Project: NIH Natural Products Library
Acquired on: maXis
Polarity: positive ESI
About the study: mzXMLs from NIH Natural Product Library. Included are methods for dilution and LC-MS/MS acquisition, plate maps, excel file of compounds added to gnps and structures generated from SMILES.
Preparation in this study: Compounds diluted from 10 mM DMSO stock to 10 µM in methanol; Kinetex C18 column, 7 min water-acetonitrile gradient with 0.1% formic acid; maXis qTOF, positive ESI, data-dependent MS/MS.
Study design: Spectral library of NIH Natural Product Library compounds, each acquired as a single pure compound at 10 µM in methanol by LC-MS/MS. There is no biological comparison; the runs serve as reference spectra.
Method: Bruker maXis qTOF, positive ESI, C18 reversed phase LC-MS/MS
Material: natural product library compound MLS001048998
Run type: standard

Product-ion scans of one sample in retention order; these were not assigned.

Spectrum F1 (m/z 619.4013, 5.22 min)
- DOMINANT (above 25% of base peak): 182.1019,338.2464,240.9589,396.3109,274.8051,465.2360,261.1484,411.8169,269.1302,356.8410,537.1577,454.9307,536.1203,320.8262,310.9572,573.1725,441.7449,214.1116

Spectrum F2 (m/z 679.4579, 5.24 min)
- DOMINANT (above 25% of base peak): 679.4595
- INTERMEDIATE (5-25%): 657.5876,448.8253,511.3077,619.1238,505.3487,471.2087,550.1365,562.0480,515.8051,541.1083,377.0064,380.7875,464.8921,369.1106,414.9323,458.9166,357.1265

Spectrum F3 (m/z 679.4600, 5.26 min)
- DOMINANT (above 25% of base peak): 679.4574
- MINOR (below 5%): 475.8430,213.1108,591.1119,155.0698,270.9944,606.7320,502.9045,449.7662,612.4222,260.8589,472.0604,362.0404,375.2001,394.9608,604.4007,162.9319,338.8174

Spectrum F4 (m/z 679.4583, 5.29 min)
- DOMINANT (above 25% of base peak): 679.4620
- MINOR (below 5%): 133.9828,440.5079,496.8756,135.0169,590.8998,156.0654,589.1255,345.8549,558.4075,107.9662,155.0774,226.9466,436.9644,674.2907,142.9920,320.1708,359.7836

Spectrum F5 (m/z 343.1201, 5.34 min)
- DOMINANT (above 25% of base peak): 285.0795,281.0929,282.0915,254.0475,297.0634,111.0464,341.3722,311.0379,327.0897,328.1047,153.0195,268.0668,133.0651,299.0976,254.0697,299.0529,149.0571,177.0506

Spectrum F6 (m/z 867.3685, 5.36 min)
- DOMINANT (above 25% of base peak): 453.1690,454.1700
- INTERMEDIATE (5-25%): 455.1682
- MINOR (below 5%): 456.1688,452.6880,452.8320,330.9110,453.8155,335.8969,403.9029,246.9414,298.1210,489.9743,431.3699,472.7270,261.3061,319.9464,565.1625

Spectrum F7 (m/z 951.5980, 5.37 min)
- DOMINANT (above 25% of base peak): 437.1932,438.1982
- INTERMEDIATE (5-25%): 538.4050,270.1631,772.0228,424.8511,426.8061,765.6984,537.3870,948.3411,415.9348,436.2323,332.9271,143.1205,439.2077,453.1539,514.2469,772.6644

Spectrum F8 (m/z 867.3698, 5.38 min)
- DOMINANT (above 25% of base peak): 453.1704,454.1699
- INTERMEDIATE (5-25%): 455.1738
- MINOR (below 5%): 456.1739,453.9540,436.1284,401.4745,626.7346,185.1143,192.2273,400.2632,432.3667,699.0729,280.7127,199.9807,437.1756,248.1626,452.9468

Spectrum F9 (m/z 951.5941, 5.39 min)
- DOMINANT (above 25% of base peak): 437.1949,438.1943
- INTERMEDIATE (5-25%): 439.2002,303.1108,334.1010,437.1182,274.1424,599.6985,703.0884,798.2773,375.6594,385.8145,351.1680,416.9380,304.1304,664.8249,437.0432,537.4026

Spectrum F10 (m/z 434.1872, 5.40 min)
- DOMINANT (above 25% of base peak): 107.0849,277.1560,186.9222,276.9506,303.1184,337.1273,116.9643,137.0177,149.9795,225.0465,312.8097,333.3557,115.0735,278.9215,407.1733,304.1234
- INTERMEDIATE (5-25%): 431.3781,389.9616

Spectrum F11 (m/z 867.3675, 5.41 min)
- DOMINANT (above 25% of base peak): 453.1676
- INTERMEDIATE (5-25%): 455.1588,456.1877,454.1593,688.5920,646.9132,359.0056,438.1938,457.1869,520.0392,400.9357,412.8671,619.7031,633.1274,366.9341,312.8091,586.7596,339.1506

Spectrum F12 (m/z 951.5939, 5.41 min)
- DOMINANT (above 25% of base peak): 437.1937,438.1974
- INTERMEDIATE (5-25%): 537.3862,760.9846,439.1973,368.0749,397.9206,222.8629,426.8341,699.0980,481.8746,320.9184,437.9625,824.2436,437.6960,622.1431,647.1157,654.4421

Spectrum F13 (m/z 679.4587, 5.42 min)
- DOMINANT (above 25% of base peak): 679.4566,677.4435,437.1957
- INTERMEDIATE (5-25%): 265.1612,337.8324,276.8110,252.9064,671.7025,383.8109,613.1410,471.7833,267.8514,343.2607,639.3373,494.8093,548.6061,565.1094,408.8692

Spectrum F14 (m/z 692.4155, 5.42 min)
- DOMINANT (above 25% of base peak): 437.1902,438.2024,348.2494,302.8989,627.0724,642.7437,471.1264,654.0603,278.9011,566.1365,418.8740,526.1890,658.0161,192.1442,633.1224,237.1689,130.0653,661.3234

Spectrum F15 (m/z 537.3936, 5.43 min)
- DOMINANT (above 25% of base peak): 537.3951,304.8625,142.9393,451.5486,420.5006,288.8770,291.0630,379.0763,264.0344,369.2139
- INTERMEDIATE (5-25%): 468.3009,470.3835,535.2671,320.0632,270.1395,315.0588,187.1232,294.0109

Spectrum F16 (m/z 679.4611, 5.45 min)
- DOMINANT (above 25% of base peak): 677.4453,679.4613,534.7101,437.1926,389.2379,438.2081,493.8621,457.1357,167.0578,664.1821,140.9640,175.9160,445.7773,331.8595
- INTERMEDIATE (5-25%): 565.0997,378.8012,477.0501,193.0971

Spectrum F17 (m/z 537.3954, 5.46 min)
- DOMINANT (above 25% of base peak): 537.3959,181.0719,381.4286,535.2629,182.0426,336.0534,452.9034,467.1478,203.9545,319.8997,331.2111,462.7918,226.0446,282.8974,318.2537,457.0723,290.0692,174.0469

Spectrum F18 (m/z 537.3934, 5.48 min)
- DOMINANT (above 25% of base peak): 537.3935,437.1847,408.8899,239.0765,318.1049,140.9170,239.1134,380.8151,293.9535,157.1013,438.2631,409.1918,316.0388,318.9361,210.1115,270.9945,294.2129,497.3634

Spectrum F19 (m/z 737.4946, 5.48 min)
- DOMINANT (above 25% of base peak): 737.5021
- INTERMEDIATE (5-25%): 480.9496,591.7125,565.1106,734.4721,414.9571,117.9609,698.0312,463.1734,227.9520,331.9871,672.1317,410.3521,637.5179,726.4573,733.5446,379.2050,486.6800

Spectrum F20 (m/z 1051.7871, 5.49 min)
- DOMINANT (above 25% of base peak): 537.3939
- INTERMEDIATE (5-25%): 538.3964,158.9653,918.2571,129.0506,251.1910,665.9953,540.3903,411.6716,518.3756,539.3952,541.1876,565.1103,514.7704,732.7094,827.6882,343.2133,288.9080

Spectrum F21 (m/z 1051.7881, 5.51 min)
- DOMINANT (above 25% of base peak): 537.3961,538.3969,539.3796,742.5965,410.3081,826.6814
- INTERMEDIATE (5-25%): 270.0650,515.2541,531.1232,221.1583,370.2172,394.9336,219.0766,462.8140,524.8077,688.6563,844.6316,593.9517

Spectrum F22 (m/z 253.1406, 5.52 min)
- DOMINANT (above 25% of base peak): 149.0573,145.1060,192.0647,121.0286,167.9160,238.1451,134.0635,180.9169,216.9519,229.0744

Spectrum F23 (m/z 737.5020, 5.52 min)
- DOMINANT (above 25% of base peak): 737.5024
- MINOR (below 5%): 371.2633,734.8717,598.3640,733.9440,410.7784,661.4528,165.0424,397.2428,434.7704,713.3427,569.7092,243.9546,626.9741,649.3821,714.6031,139.0685,538.4827

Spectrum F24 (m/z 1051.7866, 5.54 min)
- DOMINANT (above 25% of base peak): 537.3954,538.4034
- INTERMEDIATE (5-25%): 719.0525,538.5058,539.8506,894.9647,430.7998,887.9825,778.5788,437.2015,498.8517,535.3605,663.8864,424.7897,436.8812,567.9340,715.6675,678.7529

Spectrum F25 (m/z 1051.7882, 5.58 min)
- DOMINANT (above 25% of base peak): 537.3942,538.4046
- INTERMEDIATE (5-25%): 350.1729,287.1753,370.2132,540.3917,362.0900,357.2285,450.2396,538.4641,579.3215,852.8416,272.9476,857.1364,167.9237,969.3129,514.8112,537.4971

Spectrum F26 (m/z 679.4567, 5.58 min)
- DOMINANT (above 25% of base peak): 679.4564,463.2892,140.1008,521.7208,525.7792,526.5187,121.0811,620.2346,266.0959,128.9534,524.1877,437.1847,276.9672,429.8130,427.0364,444.3005,537.3885,626.7547

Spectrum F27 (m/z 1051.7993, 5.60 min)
- DOMINANT (above 25% of base peak): 537.3976,539.3961
- INTERMEDIATE (5-25%): 538.4011,114.1041,611.0540,309.0859,902.3263,339.2353,695.3466,457.8261,692.3898,713.9163,715.0760,898.9099,528.7906,538.5423,540.3682,837.1050

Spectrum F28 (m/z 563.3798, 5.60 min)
- DOMINANT (above 25% of base peak): 563.3798,384.8922,224.9330,133.0031,158.9603,169.1327,318.8045
- INTERMEDIATE (5-25%): 244.8813,430.2006,349.8562,436.9515,226.9566,140.9312,443.8472,211.9793,359.0023,496.7820,249.2642

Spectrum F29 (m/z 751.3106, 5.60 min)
- DOMINANT (above 25% of base peak): 337.0980,338.1207,437.1935,438.1944,389.1169,201.1165,403.1590,426.4112,537.4078,169.9568,249.9214,284.9164,298.9668,304.1372,367.9723,488.0639,537.3835,414.2640

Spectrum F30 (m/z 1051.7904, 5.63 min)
- DOMINANT (above 25% of base peak): 537.3969,538.3967
- INTERMEDIATE (5-25%): 539.4079,592.9715,836.8341,562.8696,867.6324,870.1022,537.8121,645.7653,684.9470,405.7205,418.0112,430.1675,760.6943,252.9921,538.9671,964.7753
